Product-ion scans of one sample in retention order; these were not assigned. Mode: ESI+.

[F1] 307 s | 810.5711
184.073 0.30 | 549.491 0.09 | 550.494 0.39 | 625.509 0.05 | 651.532 0.15 | 678.511 0.21 | 679.508 0.77 | 700.485 0.13 | 725.495 0.04 | 752.517 1.00 | 792.498 0.04 | 792.551 0.22 | 792.607 0.06 | 793.561 0.04

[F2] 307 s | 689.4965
146.982 0.03 | 184.072 0.22 | 450.298 0.02 | 495.444 0.05 | 517.423 0.08 | 641.415 0.15 | 671.522 0.01 | 678.505 1.00 | 679.512 0.04 | 689.499 0.28

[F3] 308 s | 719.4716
184.074 0.14 | 219.173 0.64 | 278.118 0.02 | 496.279 0.08 | 520.517 0.09 | 600.460 0.04 | 604.543 0.04 | 646.381 0.05 | 659.390 0.05 | 660.402 0.08 | 678.515 0.05 | 700.500 0.03 | 702.449 0.62 | 719.471 1.00

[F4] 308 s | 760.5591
184.073 0.17 | 450.297 0.02 | 517.431 0.02 | 619.468 0.03 | 641.419 0.03 | 700.487 0.37 | 702.504 1.00 | 760.568 0.54

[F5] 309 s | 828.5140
184.072 0.02 | 549.487 0.03 | 550.492 0.03 | 551.492 0.12 | 577.518 1.00 | 810.598 0.02 | 811.492 0.19 | 828.524 0.56

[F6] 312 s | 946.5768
309.013 0.01 | 339.291 0.02 | 603.532 1.00 | 669.540 0.03 | 886.479 0.01 | 888.556 0.01 | 929.550 0.68

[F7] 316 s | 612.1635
207.032 0.07 | 223.064 0.16 | 266.992 0.05 | 281.052 0.65 | 297.083 0.43 | 299.057 0.08 | 355.071 0.61 | 371.101 0.06 | 373.082 0.07 | 505.076 0.03 | 595.138 0.19 | 595.328 0.08 | 595.361 0.06 | 612.164 1.00

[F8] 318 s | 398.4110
59.063 1.00 | 88.110 0.02 | 116.109 0.01 | 325.286 0.02 | 340.356 0.77 | 353.352 0.06 | 381.257 0.01 | 381.325 0.04 | 381.370 0.03 | 381.380 0.04 | 398.411 0.82

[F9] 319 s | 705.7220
86.098 0.02 | 124.999 0.03 | 184.072 1.00 | 185.076 0.33 | 331.337 0.03 | 340.357 0.62 | 349.346 0.08 | 366.373 0.71 | 703.266 0.05

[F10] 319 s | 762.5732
184.073 0.12 | 577.513 0.01 | 621.546 0.02 | 704.523 1.00 | 762.574 0.36

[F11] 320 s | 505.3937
59.064 0.31 | 69.070 0.01 | 165.087 0.03 | 376.228 0.02 | 429.368 0.08 | 432.282 0.07 | 447.343 0.01 | 447.381 0.29 | 464.323 0.03 | 470.350 0.02 | 505.401 1.00

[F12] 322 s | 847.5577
219.172 0.07 | 552.339 0.15 | 574.263 0.02 | 631.511 0.03 | 686.379 0.03 | 704.512 0.02 | 718.402 0.02 | 770.509 0.19 | 774.458 0.03 | 787.491 0.04 | 798.534 0.03 | 803.548 0.03 | 830.531 0.21 | 847.555 1.00

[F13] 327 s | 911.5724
429.377 0.04 | 430.374 0.04 | 448.353 0.02 | 651.533 1.00 | 651.661 0.02 | 726.550 0.15 | 752.528 0.03 | 753.527 0.04 | 780.546 0.02 | 849.426 0.01 | 853.611 0.02 | 894.547 0.13 | 894.740 0.01 | 911.562 0.65

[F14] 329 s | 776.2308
281.050 0.11 | 297.083 0.04 | 341.018 0.09 | 355.070 0.27 | 371.101 0.29 | 429.087 0.14 | 445.120 0.16 | 503.108 0.11 | 519.139 0.04 | 593.453 0.25 | 717.445 0.29 | 718.539 0.06 | 741.197 0.13 | 776.232 1.00

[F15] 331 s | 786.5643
184.072 0.08 | 219.175 0.03 | 220.178 0.02 | 601.518 1.00 | 627.536 0.01 | 645.486 0.13 | 726.501 0.03 | 727.476 0.01 | 728.522 0.31 | 768.560 0.02

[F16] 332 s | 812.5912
184.073 0.12 | 535.509 0.03 | 625.511 0.01 | 626.525 0.02 | 627.526 0.07 | 671.501 0.03 | 754.535 1.00 | 794.601 0.01 | 795.528 0.02 | 812.586 0.40

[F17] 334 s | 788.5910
184.073 0.13 | 603.526 0.02 | 730.537 1.00 | 788.591 0.26

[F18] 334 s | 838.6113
184.073 0.11 | 561.521 0.02 | 653.542 0.06 | 751.565 0.05 | 780.552 1.00

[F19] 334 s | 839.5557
184.074 0.08 | 185.078 0.02 | 562.525 0.01 | 623.502 0.82 | 652.542 0.01 | 654.549 0.02 | 752.563 0.01 | 780.552 0.07 | 781.556 1.00 | 821.615 0.01 | 822.527 0.16

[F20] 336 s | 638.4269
88.113 0.07 | 215.143 0.01 | 223.050 0.03 | 271.205 0.03 | 279.116 0.02 | 335.174 0.05 | 361.272 0.01 | 397.073 0.01 | 453.125 0.05 | 509.186 0.20 | 523.473 0.07 | 565.245 0.14 | 621.309 1.00 | 638.434 0.32

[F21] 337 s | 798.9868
102.054 0.01 | 184.073 0.28 | 313.278 0.24 | 387.292 0.05 | 520.329 0.08 | 528.310 0.11 | 599.498 1.00 | 600.491 0.09 | 600.521 0.15 | 780.562 0.20

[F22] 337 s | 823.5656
102.056 0.10 | 184.073 0.03 | 350.307 0.07 | 359.259 0.05 | 496.338 0.03 | 497.350 0.04 | 522.319 0.03 | 540.275 0.18 | 542.297 0.02 | 607.508 0.45 | 638.523 0.07 | 806.532 0.57 | 820.858 0.02 | 823.554 1.00

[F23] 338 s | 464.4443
139.076 0.02 | 151.076 0.01 | 153.090 0.02 | 169.086 0.12 | 405.374 1.00 | 429.374 0.03 | 447.385 0.32

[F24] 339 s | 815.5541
184.073 0.04 | 313.274 0.05 | 599.503 1.00 | 756.553 0.03 | 757.557 0.40 | 798.528 0.21 | 815.561 0.36

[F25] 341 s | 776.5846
184.073 0.20 | 339.290 0.03 | 340.294 0.02 | 718.539 0.91 | 776.580 1.00

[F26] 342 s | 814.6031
184.073 0.11 | 629.539 0.02 | 756.552 1.00 | 814.604 0.23

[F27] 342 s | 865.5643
184.073 0.09 | 185.076 0.01 | 588.537 0.01 | 649.519 0.44 | 806.568 0.06 | 807.571 1.00 | 848.549 0.09

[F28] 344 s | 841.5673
339.289 0.04 | 625.518 1.00 | 783.564 0.04 | 824.541 0.20 | 841.570 0.22

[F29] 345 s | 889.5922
184.073 0.04 | 606.561 0.04 | 611.542 0.08 | 612.542 0.36 | 628.541 0.03 | 629.548 1.00 | 703.577 0.07 | 704.573 0.05 | 725.554 0.04 | 758.543 0.03 | 812.512 0.11 | 831.572 0.24 | 872.566 0.44 | 889.589 0.43

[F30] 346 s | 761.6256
184.073 0.24 | 703.574 1.00 | 761.626 0.18

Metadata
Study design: Glioblastoma stem-like cells (GSC 8-11) were transduced with lentiviral shRNA against ACADM (two hairpins) or a scrambled control to see how lipid levels change when ACADM is knocked down. Each sample was split into four replicates for lipidomics.
Run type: pooled QC
Study: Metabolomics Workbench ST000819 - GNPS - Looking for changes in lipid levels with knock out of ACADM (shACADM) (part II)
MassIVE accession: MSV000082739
